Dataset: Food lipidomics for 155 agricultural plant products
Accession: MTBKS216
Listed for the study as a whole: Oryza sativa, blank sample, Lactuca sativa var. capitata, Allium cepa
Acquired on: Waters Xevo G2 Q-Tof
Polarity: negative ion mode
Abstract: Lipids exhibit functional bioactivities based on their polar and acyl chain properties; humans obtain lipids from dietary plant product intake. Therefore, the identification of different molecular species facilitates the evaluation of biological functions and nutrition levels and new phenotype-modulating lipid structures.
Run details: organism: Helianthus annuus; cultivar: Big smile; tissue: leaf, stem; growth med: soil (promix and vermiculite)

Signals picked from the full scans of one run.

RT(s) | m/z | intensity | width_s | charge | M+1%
169 | 672.4638 | 2.9e2 | 3 | - | -
169 | 144.9233 | 2.7e2 | 2 | - | -
169 | 314.2709 | 3.4e2 | 2 | - | -
169 | 610.1657 | 1.9e2 | 3 | - | -
169 | 755.4416 | 1.6e2 | 2 | - | -
170 | 257.8206 | 2.4e2 | 4 | - | -
170 | 521.3448 | 2.1e2 | 3 | - | -
170 | 487.3113 | 2.0e2 | 3 | - | -
170 | 855.5163 | 2.9e2 | 1 | - | -
170 | 442.2835 | 1.8e2 | 3 | - | -
170 | 856.5143 | 5.3e2 | 1 | - | -
170 | 144.8735 | 3.9e2 | 3 | - | -
170 | 849.5254 | 3.5e2 | 3 | - | -
170 | 255.8251 | 1.7e2 | 5 | - | -
171 | 769.4324 | 1.8e2 | 3 | - | -
171 | 180.8392 | 5.5e2 | 6 | - | -
171 | 182.8401 | 2.0e2 | 1 | - | -
171 | 849.4984 | 1.8e2 | 2 | - | -
171 | 313.2718 | 7.4e2 | 4 | - | -
172 | 857.5201 | 3.2e2 | 1 | - | -
172 | 187.9395 | 2.0e2 | 2 | - | -
172 | 692.4457 | 2.0e2 | 3 | - | -
172 | 835.5031 | 1.9e2 | 3 | - | -
172 | 559.3381 | 1.6e2 | 2 | - | -
172 | 697.4815 | 3.2e2 | 7 | - | -
172 | 137.0093 | 2.5e2 | 2 | - | -
172 | 864.5732 | 3.5e2 | 4 | 1 | 77
172 | 1015.5886 | 1.8e2 | 2 | - | -
173 | 219.8437 | 5.3e2 | 3 | - | -
173 | 355.1624 | 4.0e2 | 1 | - | -
173 | 144.8833 | 2.3e2 | 3 | - | -
173 | 322.7153 | 1.9e2 | 3 | - | -
173 | 823.5040 | 1.7e2 | 3 | - | -
173 | 435.3115 | 2.6e2 | 2 | - | -
173 | 694.4705 | 1.8e2 | 2 | - | -
173 | 197.8078 | 3.8e2 | 2 | - | -
173 | 199.8071 | 2.4e2 | 2 | - | -
173 | 698.4646 | 2.0e2 | 2 | - | -
173 | 195.8103 | 3.5e2 | 4 | - | -
173 | 998.5711 | 2.6e2 | 3 | - | -
174 | 760.4883 | 3.8e2 | 3 | - | -
174 | 996.5332 | 1.7e2 | 2 | - | -
174 | 605.4040 | 7.4e2 | 7 | 1 | 33
174 | 696.4684 | 2.4e2 | 2 | - | -
174 | 758.4696 | 1.7e2 | 2 | - | -
174 | 703.4762 | 1.6e2 | 1 | - | -
174 | 461.3241 | 2.9e2 | 2 | - | -
174 | 854.5124 | 2.8e2 | 2 | - | -
174 | 999.5846 | 1.9e2 | 5 | - | -
174 | 840.5417 | 6.0e2 | 2 | - | -
174 | 1015.5995 | 3.5e2 | 2 | - | -
174 | 384.1585 | 2.9e2 | 3 | - | -
174 | 969.5937 | 2.8e2 | 3 | - | -
174 | 761.4818 | 2.4e2 | 3 | - | -
174 | 691.4334 | 2.1e2 | 3 | - | -
175 | 945.5767 | 3.6e2 | 1 | - | -
175 | 831.4803 | 3.3e2 | 2 | - | -
175 | 529.3279 | 5.3e2 | 1 | - | -
175 | 320.7168 | 3.1e2 | 2 | - | -
175 | 123.0535 | 1.7e2 | 2 | - | -
175 | 989.5572 | 1.7e2 | 2 | - | -
175 | 176.8419 | 6.6e2 | 3 | - | -
175 | 180.8393 | 5.8e2 | 5 | - | -
175 | 435.3446 | 5.4e2 | 4 | - | -
175 | 849.5081 | 3.6e2 | 5 | - | -
175 | 757.4516 | 2.9e2 | 4 | - | -
175 | 618.2164 | 2.0e2 | 2 | - | -
176 | 313.2762 | 4.9e2 | 3 | - | -
176 | 531.3306 | 4.6e2 | 2 | - | -
176 | 669.4501 | 4.3e2 | 3 | - | -
176 | 850.5487 | 2.4e2 | 2 | - | -
176 | 1597.3339 | 1.7e2 | 3 | - | -
176 | 965.4906 | 7.0e2 | 5 | - | -
176 | 838.5257 | 3.8e2 | 5 | - | -
176 | 893.5193 | 3.4e2 | 3 | - | -
176 | 889.5527 | 2.7e2 | 4 | - | -
176 | 219.8412 | 2.2e2 | 2 | - | -
176 | 1597.8508 | 1.6e2 | 4 | - | -
177 | 109.0420 | 5.4e2 | 4 | - | -
177 | 919.5059 | 3.0e2 | 5 | - | -
177 | 866.5288 | 2.7e2 | 3 | - | -
177 | 947.4907 | 2.3e2 | 5 | - | -
177 | 924.4398 | 2.2e2 | 4 | - | -
177 | 854.5297 | 4.7e2 | 3 | - | -
177 | 894.5188 | 3.8e2 | 4 | - | -
177 | 890.5430 | 2.6e2 | 4 | - | -
178 | 834.5088 | 6.0e2 | 7 | - | -
178 | 109.0383 | 5.9e2 | 6 | - | -
178 | 277.2167 | 4.0e2 | 4 | - | -
178 | 950.5096 | 3.0e2 | 6 | - | -
178 | 823.4973 | 2.5e2 | 4 | - | -
178 | 514.3026 | 2.2e2 | 4 | - | -
178 | 832.5144 | 2.2e2 | 3 | - | -
179 | 568.3543 | 7.2e2 | 6 | - | -
179 | 433.3298 | 4.8e2 | 4 | - | -
179 | 850.5136 | 4.4e2 | 3 | - | -
179 | 669.4397 | 3.5e2 | 3 | - | -
179 | 907.4492 | 2.0e2 | 4 | - | -
179 | 219.8464 | 3.6e2 | 3 | - | -
179 | 768.4792 | 3.2e2 | 5 | - | -
179 | 769.4468 | 2.8e2 | 1 | - | -
179 | 101.9305 | 1.9e2 | 8 | - | -
180 | 493.3588 | 6.1e2 | 2 | - | -
180 | 543.3267 | 3.0e2 | 3 | - | -
180 | 673.4887 | 2.3e2 | 3 | - | -
180 | 182.8370 | 1.6e2 | 2 | - | -
180 | 785.4430 | 4.3e2 | 3 | - | -
180 | 697.4851 | 3.4e2 | 2 | - | -
180 | 885.4713 | 2.6e2 | 4 | - | -
180 | 696.4906 | 1.9e2 | 3 | - | -
180 | 671.4597 | 7.3e2 | 16 | - | -
180 | 569.3555 | 3.9e2 | 2 | - | -
180 | 665.3403 | 3.4e2 | 2 | - | -
180 | 144.9225 | 2.6e2 | 1 | - | -
180 | 369.3329 | 2.6e2 | 2 | - | -
180 | 107.0269 | 2.4e2 | 2 | - | -
180 | 771.4580 | 2.3e2 | 2 | - | -
180 | 944.5879 | 2.0e2 | 3 | - | -
181 | 180.8372 | 5.0e2 | 3 | - | -
181 | 479.3327 | 4.0e2 | 5 | - | -
181 | 195.8124 | 2.3e2 | 5 | - | -
181 | 693.4391 | 6.2e2 | 10 | - | -
181 | 761.4921 | 4.3e2 | 5 | 1 | 50
181 | 144.8805 | 2.2e2 | 6 | - | -
181 | 136.0503 | 2.0e2 | 4 | - | -
181 | 257.8172 | 1.7e2 | 5 | - | -
181 | 221.8434 | 1.6e2 | 4 | - | -
181 | 543.3542 | 4.2e2 | 2 | - | -
181 | 464.3489 | 4.2e2 | 4 | - | -
181 | 556.1448 | 3.6e2 | 3 | - | -
181 | 759.4879 | 2.3e2 | 4 | - | -
182 | 553.2849 | 6.6e2 | 3 | - | -
182 | 828.5235 | 5.2e2 | 2 | - | -
182 | 159.9778 | 2.2e2 | 5 | - | -
182 | 813.4878 | 3.7e2 | 2 | - | -
183 | 101.9341 | 2.9e2 | 7 | - | -
183 | 912.5841 | 3.1e2 | 2 | - | -
183 | 998.5807 | 1.6e2 | 9 | - | -
184 | 823.4733 | 7.6e2 | 3 | - | -
184 | 991.5776 | 6.5e2 | 3 | - | -
184 | 870.5528 | 5.4e2 | 4 | - | -
184 | 866.6075 | 2.7e2 | 3 | - | -
184 | 948.5899 | 3.8e2 | 3 | - | -
184 | 992.6005 | 2.9e2 | 4 | - | -
184 | 845.5475 | 1.8e2 | 1 | - | -
184 | 832.5530 | 1.8e2 | 3 | - | -
184 | 820.5353 | 1.7e2 | 3 | - | -
184 | 324.7130 | 1.7e2 | 2 | - | -
184 | 965.5558 | 1.6e2 | 3 | - | -
184 | 842.5561 | 7.4e2 | 7 | 1 | 68
184 | 947.6055 | 6.2e2 | 6 | - | -
185 | 691.4469 | 2.9e2 | 2 | - | -
185 | 197.8086 | 2.9e2 | 5 | - | -
185 | 976.5946 | 2.3e2 | 3 | - | -
185 | 963.5360 | 2.3e2 | 4 | - | -
185 | 957.5300 | 2.0e2 | 2 | - | -
185 | 1043.5377 | 1.8e2 | 5 | - | -
185 | 696.4646 | 1.7e2 | 2 | - | -
185 | 912.6157 | 2.0e2 | 3 | - | -
186 | 328.2934 | 4.2e2 | 3 | - | -
186 | 672.4727 | 3.2e2 | 2 | - | -
186 | 336.2620 | 3.0e2 | 2 | - | -
186 | 813.4746 | 2.5e2 | 4 | 1 | 65
186 | 219.8496 | 2.1e2 | 11 | - | -
186 | 693.4485 | 4.8e2 | 3 | - | -
186 | 832.5333 | 5.8e2 | 4 | - | -
186 | 673.4754 | 2.7e2 | 2 | - | -
186 | 475.3410 | 2.7e2 | 4 | - | -
186 | 844.4959 | 2.2e2 | 4 | - | -
187 | 855.5342 | 3.3e2 | 5 | - | -
188 | 853.5232 | 7.2e2 | 5 | - | -
188 | 489.3573 | 4.4e2 | 4 | - | -
188 | 116.9270 | 2.2e2 | 4 | - | -
188 | 900.5397 | 1.9e2 | 5 | - | -
188 | 951.5276 | 1.7e2 | 3 | - | -
188 | 836.5242 | 6.8e2 | 5 | - | -
188 | 843.5047 | 5.3e2 | 4 | - | -
188 | 808.5447 | 1.9e2 | 7 | - | -
188 | 745.4946 | 1.6e2 | 3 | - | -
189 | 827.5059 | 5.7e2 | 5 | - | -
189 | 808.5310 | 4.6e2 | 4 | - | -
189 | 791.5429 | 3.0e2 | 3 | - | -
189 | 967.5045 | 2.4e2 | 2 | - | -
189 | 506.3638 | 2.2e2 | 5 | - | -
189 | 611.3884 | 5.2e2 | 3 | - | -
189 | 816.5319 | 3.5e2 | 4 | - | -
189 | 789.5257 | 3.4e2 | 4 | - | -
189 | 790.5165 | 2.2e2 | 3 | - | -
190 | 144.8818 | 3.3e2 | 6 | - | -
190 | 463.3530 | 2.1e2 | 4 | - | -
190 | 159.9748 | 2.0e2 | 6 | - | -
190 | 824.5282 | 1.9e2 | 3 | - | -
191 | 551.3917 | 3.7e2 | 5 | - | -
192 | 109.0387 | 4.2e2 | 8 | - | -
192 | 937.4406 | 6.4e2 | 6 | - | -
192 | 905.4566 | 2.2e2 | 8 | - | -
193 | 463.3429 | 6.3e2 | 4 | - | -
193 | 981.3617 | 2.2e2 | 5 | - | -
194 | 799.4670 | 6.2e2 | 7 | - | -
195 | 800.5490 | 7.0e2 | 4 | 1 | 43
